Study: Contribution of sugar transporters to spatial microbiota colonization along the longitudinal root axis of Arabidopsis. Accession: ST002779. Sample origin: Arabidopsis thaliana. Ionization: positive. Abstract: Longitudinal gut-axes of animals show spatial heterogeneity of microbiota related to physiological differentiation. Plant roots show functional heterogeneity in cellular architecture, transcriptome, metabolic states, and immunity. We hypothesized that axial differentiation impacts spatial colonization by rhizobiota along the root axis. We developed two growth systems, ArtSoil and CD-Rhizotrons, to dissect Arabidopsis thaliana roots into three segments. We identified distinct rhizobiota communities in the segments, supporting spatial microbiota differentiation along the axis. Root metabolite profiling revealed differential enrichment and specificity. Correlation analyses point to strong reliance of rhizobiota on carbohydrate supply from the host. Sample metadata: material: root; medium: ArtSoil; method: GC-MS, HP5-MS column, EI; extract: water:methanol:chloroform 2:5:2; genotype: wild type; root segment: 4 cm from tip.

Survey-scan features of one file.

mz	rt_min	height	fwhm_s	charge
190.079	7.02	3.3e5	1	1
86.045	7.02	3.3e5	1	1
89.045	7.02	2.5e5	1	1
72.040	7.02	1.8e5	1	-
162.094	7.02	1.8e5	1	-
71.992	7.02	1.6e5	1	-
132.037	7.02	1.4e5	1	-
103.048	7.02	1.3e5	1	-
174.047	7.02	1.0e5	1	-
69.977	7.02	1.0e5	1	1
119.038	7.02	8.3e4	1	-
86.008	7.02	7.7e4	1	-
163.075	7.02	6.8e4	1	-
148.179	7.02	5.4e4	1	-
115.008	7.02	5.3e4	1	-
151.050	7.02	4.6e4	1	1
61.017	7.02	4.5e4	1	-
130.059	7.02	4.0e4	1	-
102.035	7.02	4.0e4	1	-
66.023	7.02	3.7e4	1	-
117.054	7.02	3.6e4	1	-
103.006	7.02	3.1e4	1	-
268.010	7.03	8.5e4	1	-
269.005	7.03	6.6e4	1	-
355.084	7.04	4.1e5	1	1
267.010	7.04	3.4e5	1	-
180.090	7.35	4.2e4	1	1
281.062	7.40	3.3e5	1	1
147.071	7.40	2.4e5	2	1
73.049	7.40	1.3e5	2	1
369.135	7.40	1.1e5	1	1
265.029	7.40	3.8e4	1	1
241.057	7.44	3.0e5	1	1
163.066	7.44	5.3e4	1	1
73.050	7.55	2.9e6	1	1
132.089	7.55	2.3e6	1	1
89.045	7.55	4.0e5	1	1
75.038	7.55	1.6e5	1	-
103.061	7.55	7.2e4	1	-
191.123	7.55	6.4e4	1	1
86.045	7.55	4.8e4	1	1
102.041	7.55	4.2e4	1	-
60.033	7.55	3.4e4	1	-
146.087	7.55	3.3e4	1	-
119.080	7.55	3.2e4	1	1
104.058	7.55	3.0e4	1	-
228.076	7.80	1.2e6	1	1
73.050	7.80	1.0e6	1	1
110.026	7.80	5.0e5	1	1
184.047	7.80	4.9e5	1	1
134.048	7.80	4.3e5	1	1
77.025	7.80	4.0e5	1	1
75.030	7.80	1.7e5	2	-
68.997	7.80	1.6e5	1	1
136.028	7.80	9.0e4	1	1
285.098	7.80	7.8e4	1	1
118.053	7.80	3.7e4	1	-
281.061	7.84	8.0e4	1	1
144.125	7.88	3.2e4	1	1
147.071	8.04	4.0e5	2	1
281.062	8.04	3.1e5	1	1
73.049	8.04	1.3e5	2	-
369.136	8.04	9.7e4	1	1
189.094	8.04	9.1e4	1	1
149.061	8.04	4.8e4	2	-
265.030	8.04	3.2e4	1	1
174.119	8.06	3.4e4	2	1
73.049	8.15	9.1e4	2	1
179.059	8.19	1.1e5	1	1
135.067	8.19	8.0e4	1	1
105.037	8.19	6.1e4	1	1
77.039	8.19	5.4e4	1	-
175.155	8.29	9.9e4	2	1
116.057	8.32	3.9e4	1	-
84.084	8.39	8.0e4	1	1
174.119	8.44	1.5e5	1	1
73.049	8.44	7.5e4	2	1
73.050	8.53	5.1e6	1	1
300.086	8.53	4.3e6	1	-
314.108	8.53	3.0e6	1	1
147.072	8.53	2.7e6	1	1
301.083	8.53	2.5e6	1	1
283.052	8.53	1.2e6	1	1
205.115	8.53	1.1e6	1	1
207.042	8.53	7.4e5	1	-
117.041	8.53	7.1e5	1	1
225.062	8.53	6.6e5	1	1
133.020	8.53	6.0e5	1	-
191.010	8.53	5.8e5	1	-
192.998	8.53	4.9e5	1	-
133.051	8.53	4.9e5	1	-
211.010	8.53	4.8e5	1	1
149.060	8.53	4.5e5	1	-
218.124	8.53	4.3e5	1	1
75.038	8.53	3.2e5	1	-
131.041	8.53	2.9e5	1	-
151.040	8.53	2.9e5	1	-
191.097	8.53	2.6e5	1	1
103.061	8.53	2.6e5	1	1
135.003	8.53	2.1e5	1	-
204.107	8.53	2.1e5	1	-
203.100	8.53	2.0e5	1	-
89.045	8.53	1.6e5	1	1
115.008	8.53	1.6e5	1	1
208.042	8.53	1.6e5	1	-
227.047	8.53	1.6e5	1	-
189.030	8.53	1.5e5	1	1
209.034	8.53	1.4e5	1	-
129.078	8.53	1.4e5	1	-
192.010	8.53	1.2e5	1	-
221.094	8.53	1.1e5	1	1
298.076	8.53	1.1e5	1	-
180.964	8.53	1.1e5	1	-
269.035	8.53	1.1e5	1	1
217.116	8.53	1.0e5	1	-
267.019	8.53	9.4e4	1	1
195.004	8.53	9.2e4	1	-
193.998	8.53	9.1e4	1	-
119.003	8.53	8.5e4	1	-
134.019	8.53	8.3e4	1	-
134.051	8.53	7.2e4	1	-
136.983	8.53	7.0e4	1	-
101.045	8.53	6.8e4	1	1
102.971	8.53	6.2e4	1	-
163.068	8.53	6.1e4	1	1
255.018	8.53	5.9e4	1	1
189.076	8.53	5.8e4	1	-
253.003	8.53	5.8e4	1	1
120.990	8.53	5.8e4	1	-
61.015	8.53	5.5e4	1	-
150.058	8.53	5.5e4	1	-
77.018	8.53	5.0e4	1	-
164.976	8.53	5.0e4	1	-
313.099	8.53	4.8e4	1	-
177.081	8.53	4.7e4	1	1
177.002	8.53	4.7e4	1	-
178.984	8.53	4.6e4	1	-
103.003	8.53	4.6e4	1	-
72.041	8.53	4.5e4	1	-
293.153	8.53	4.5e4	1	1
132.041	8.53	4.3e4	1	-
182.975	8.53	4.0e4	1	1
175.067	8.53	3.7e4	1	1
162.977	8.53	3.6e4	1	-
104.985	8.53	3.4e4	1	-
159.071	8.53	3.2e4	1	1
105.020	8.53	3.0e4	1	-
174.120	8.89	9.1e4	1	1
147.071	8.91	3.8e5	2	1
73.049	8.91	1.1e5	2	1
149.061	8.91	4.6e4	2	-
247.091	8.91	3.3e4	1	-
341.031	8.97	4.9e5	2	1
429.105	8.97	2.6e5	1	1
73.049	8.97	2.3e5	2	1
324.999	8.97	1.3e5	1	1
140.037	9.01	1.2e5	1	1
151.066	9.01	6.8e4	1	1
200.078	9.01	5.8e4	1	1
82.068	9.01	4.9e4	1	-
77.025	9.01	4.5e4	2	-
245.075	9.25	4.6e4	1	1
73.050	9.38	7.6e4	2	-
117.041	9.38	6.8e4	1	1
215.154	9.38	6.0e4	1	1
97.104	9.38	1.1e5	1	1
127.116	9.38	1.0e5	1	1
145.127	9.38	7.0e4	1	1
115.116	9.38	5.7e4	1	1
69.072	9.38	5.6e4	1	1
204.131	9.48	3.0e5	1	1
73.049	9.48	1.9e5	1	1
218.111	9.48	1.5e5	1	1
188.099	9.48	4.4e4	1	-
100.061	9.48	3.2e4	1	1
156.126	9.52	3.0e4	1	1
73.049	9.69	7.0e4	2	1
73.049	9.77	2.2e5	2	1
219.121	9.77	1.2e5	1	1
218.142	9.77	9.3e4	1	-
291.160	9.77	5.5e4	1	-
117.077	9.77	4.3e4	1	1
101.069	9.77	4.0e4	1	1
292.166	9.77	3.7e4	1	-
147.071	9.87	1.4e5	2	1
73.049	9.87	1.3e5	2	1
191.099	9.87	5.5e4	1	1
221.093	9.87	1.1e5	2	1
281.062	9.87	4.0e4	2	1
73.049	10.09	8.0e4	2	1
160.085	10.09	3.5e4	2	1
281.062	10.77	3.1e5	2	1
326.979	10.77	1.4e5	2	1
415.053	10.77	9.9e4	2	1
503.127	10.77	8.8e4	2	1
341.031	10.77	5.7e4	2	1
399.021	10.77	4.2e4	2	1
73.050	10.80	8.1e5	2	1
147.072	10.80	6.5e5	2	1
149.059	10.80	1.0e5	2	-
